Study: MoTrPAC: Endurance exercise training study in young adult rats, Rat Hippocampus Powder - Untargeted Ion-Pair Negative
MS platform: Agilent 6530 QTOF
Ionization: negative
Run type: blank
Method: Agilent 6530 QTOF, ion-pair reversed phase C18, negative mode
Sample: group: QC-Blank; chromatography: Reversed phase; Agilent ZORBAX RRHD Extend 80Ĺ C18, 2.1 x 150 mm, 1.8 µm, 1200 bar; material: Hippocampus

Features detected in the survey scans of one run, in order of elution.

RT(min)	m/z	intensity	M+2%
14.16	1015.036	1.4e3	-
14.16	970.052	1.3e3	-
14.16	976.057	1.3e3	-
14.16	1031.022	1.3e3	-
14.16	1063.043	1.3e3	-
14.16	498.295	1.1e3	-
14.16	967.024	1.1e3	-
14.16	826.022	1.0e3	-
14.16	636.007	1.0e3	-
14.18	1117.051	1.8e3	92
14.18	1099.052	1.8e3	-
14.18	982.026	1.7e3	-
14.18	1055.042	1.5e3	-
14.18	1012.052	1.4e3	-
14.18	1126.054	1.4e3	-
14.18	1184.065	1.4e3	-
14.18	1051.042	1.4e3	-
14.18	998.055	1.4e3	-
14.18	1110.067	1.4e3	-
14.18	1170.069	1.3e3	-
14.18	942.060	1.3e3	-
14.18	978.043	1.3e3	-
14.18	1042.049	1.2e3	-
14.18	971.027	1.2e3	-
14.18	585.349	1.2e3	-
14.18	974.048	1.2e3	-
14.18	1027.034	1.2e3	-
14.18	943.035	1.1e3	-
14.18	997.043	1.1e3	-
14.18	993.033	1.1e3	-
14.18	950.053	1.0e3	-
14.18	910.047	1.0e3	-
14.18	843.027	9.3e2	-
14.19	1061.024	1.4e3	-
14.19	858.014	7.8e2	-
14.21	1129.016	1.9e3	-
14.21	1067.006	1.9e3	-
14.21	1105.015	1.9e3	-
14.21	1182.040	1.8e3	-
14.21	1107.030	1.6e3	-
